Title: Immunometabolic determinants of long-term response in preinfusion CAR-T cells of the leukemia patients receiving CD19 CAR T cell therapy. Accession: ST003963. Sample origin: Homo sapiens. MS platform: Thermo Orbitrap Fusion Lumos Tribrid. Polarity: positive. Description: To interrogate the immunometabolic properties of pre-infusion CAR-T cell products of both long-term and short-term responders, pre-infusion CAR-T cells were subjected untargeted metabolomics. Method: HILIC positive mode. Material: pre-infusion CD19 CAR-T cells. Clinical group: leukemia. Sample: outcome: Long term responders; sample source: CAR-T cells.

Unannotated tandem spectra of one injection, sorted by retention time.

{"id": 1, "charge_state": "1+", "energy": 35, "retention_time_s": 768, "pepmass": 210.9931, "mass": [70.8986, 109.1013, 119.0854, 122.0809, 151.0866, 151.1120, 171.1319], "intensity": [58, 76, 73, 66, 79, 100, 63]}

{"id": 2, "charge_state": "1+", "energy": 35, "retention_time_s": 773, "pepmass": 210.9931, "mass": [67.0542, 81.0698, 85.9455, 95.0856, 105.0700, 109.0645, 119.9570, 123.1171, 125.0714, 145.9670, 159.8749, 193.0872], "intensity": [93, 57, 64, 76, 49, 58, 100, 66, 65, 62, 50, 61]}

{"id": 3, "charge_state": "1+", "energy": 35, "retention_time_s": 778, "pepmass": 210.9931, "mass": [55.0543, 67.0542, 107.0852, 109.0645, 119.9573, 123.0807, 145.9666, 151.1123, 163.9772, 193.1703], "intensity": [60, 61, 60, 56, 100, 84, 64, 95, 62, 62]}

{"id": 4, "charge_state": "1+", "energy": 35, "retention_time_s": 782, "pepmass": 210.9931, "mass": [55.0543, 95.0858, 107.0857, 109.1012, 119.0859, 119.9574, 121.1141, 123.0807, 145.9670, 151.1122, 201.1691, 205.9883], "intensity": [67, 100, 86, 67, 70, 79, 59, 74, 74, 83, 60, 70]}

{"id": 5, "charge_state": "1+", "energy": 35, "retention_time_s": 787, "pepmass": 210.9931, "mass": [60.9560, 67.0542, 81.0700, 95.0857, 109.1012, 123.0804, 133.1012, 135.0807, 145.9669, 151.1117, 163.9775, 172.9752], "intensity": [42, 59, 59, 58, 100, 47, 60, 54, 58, 74, 66, 55]}

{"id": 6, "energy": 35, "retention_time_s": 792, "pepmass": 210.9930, "mass": [79.0541, 81.0698, 91.0540, 93.0699, 95.0854, 107.0853, 109.0648, 119.9572, 121.8869, 123.0805, 145.9666, 163.9768, 206.2271], "intensity": [39, 58, 38, 47, 43, 56, 46, 100, 32, 66, 46, 43, 33]}

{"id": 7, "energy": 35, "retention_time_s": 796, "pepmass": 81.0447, "mass": [53.0385, 54.0338, 62.0887, 79.0542, 81.0447], "intensity": [22, 100, 15, 42, 75]}

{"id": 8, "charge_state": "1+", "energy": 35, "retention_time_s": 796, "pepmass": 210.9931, "mass": [55.0178, 55.0542, 67.0541, 91.0541, 95.0490, 95.0855, 109.1012, 114.8652, 119.0851, 119.9570, 123.0804, 145.9664, 146.9673, 151.1121, 163.9771], "intensity": [39, 39, 43, 45, 43, 44, 72, 31, 49, 100, 54, 61, 50, 63, 72]}

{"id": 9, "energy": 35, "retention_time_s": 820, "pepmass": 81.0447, "mass": [53.0386, 54.0338, 62.0887, 79.0541, 81.0446], "intensity": [7, 100, 9, 21, 55]}

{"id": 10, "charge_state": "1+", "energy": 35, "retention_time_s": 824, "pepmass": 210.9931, "mass": [55.0543, 81.0699, 85.9455, 95.0856, 107.0859, 109.1012, 119.0856, 119.9572, 123.0803, 127.9563, 145.9667, 146.9669, 151.1117, 163.9765, 164.9775, 187.9770, 193.1703, 205.9874], "intensity": [44, 61, 51, 58, 58, 53, 60, 85, 59, 44, 65, 44, 100, 44, 51, 57, 66, 68]}

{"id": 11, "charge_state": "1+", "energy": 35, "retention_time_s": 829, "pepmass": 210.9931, "mass": [81.0699, 91.0542, 95.0855, 100.9667, 107.0857, 109.0648, 109.1013, 119.9572, 133.1008, 145.9669, 151.1121, 155.1708, 158.9079, 163.9773, 167.0479, 172.7989, 186.9739, 193.1227], "intensity": [52, 39, 39, 27, 42, 37, 42, 100, 37, 62, 59, 33, 27, 48, 27, 29, 29, 34]}

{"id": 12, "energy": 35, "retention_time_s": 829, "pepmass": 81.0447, "mass": [53.0386, 54.0338, 62.0887, 79.0543, 81.0447], "intensity": [10, 100, 12, 34, 51]}

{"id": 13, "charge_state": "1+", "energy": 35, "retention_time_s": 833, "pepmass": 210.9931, "mass": [55.0542, 67.0542, 69.0334, 81.0697, 93.0698, 95.0853, 105.0699, 107.0857, 109.1015, 119.9571, 120.9650, 123.0807, 133.1010, 145.9672, 147.1170, 151.1124, 163.9772, 164.9773], "intensity": [53, 65, 48, 57, 60, 59, 50, 49, 52, 100, 58, 68, 66, 93, 48, 81, 97, 68]}

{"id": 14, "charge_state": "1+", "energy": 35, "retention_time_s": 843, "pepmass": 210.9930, "mass": [55.0543, 57.0700, 80.8889, 81.0698, 95.0856, 107.0854, 109.1013, 119.9572, 120.9648, 145.9672, 163.9774, 164.9780, 177.8286, 185.0992, 193.1230], "intensity": [39, 40, 33, 48, 41, 37, 64, 100, 51, 47, 75, 53, 37, 40, 43]}

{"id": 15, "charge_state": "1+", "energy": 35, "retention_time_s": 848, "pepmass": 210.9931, "mass": [55.0542, 57.0698, 67.0544, 69.0697, 81.0698, 95.0855, 119.9571, 123.0804, 123.1166, 145.9665, 151.1119, 163.9773, 164.9772, 193.1702, 205.9878], "intensity": [26, 28, 29, 29, 33, 49, 100, 41, 32, 53, 61, 39, 47, 41, 43]}

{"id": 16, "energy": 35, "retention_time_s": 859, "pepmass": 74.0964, "mass": [56.0494, 74.0964], "intensity": [3, 100]}

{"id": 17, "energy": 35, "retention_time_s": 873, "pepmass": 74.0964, "mass": [56.0494, 74.0964], "intensity": [2, 100]}

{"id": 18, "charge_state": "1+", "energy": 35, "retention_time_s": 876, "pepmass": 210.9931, "mass": [67.0542, 69.0699, 81.0699, 93.0698, 95.0490, 95.0857, 107.0858, 119.9573, 123.0805, 127.9563, 135.0806, 145.9670, 151.1123, 163.9772, 164.9768, 187.9772, 193.1230, 205.9881], "intensity": [46, 36, 82, 58, 38, 54, 61, 100, 57, 42, 33, 67, 78, 63, 33, 67, 45, 62]}

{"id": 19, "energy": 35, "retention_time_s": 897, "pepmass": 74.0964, "mass": [56.0494, 74.0963], "intensity": [4, 100]}

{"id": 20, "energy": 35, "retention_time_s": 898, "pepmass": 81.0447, "mass": [53.0386, 54.0338, 74.0521, 79.0542, 81.0446], "intensity": [5, 100, 4, 28, 51]}

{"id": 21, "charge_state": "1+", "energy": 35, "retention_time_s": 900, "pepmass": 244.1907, "mass": [54.2614, 59.7906, 82.2349, 91.4703, 120.9894, 131.7349, 144.3624, 175.3556, 178.2873], "intensity": [41, 45, 43, 45, 48, 48, 53, 46, 100]}
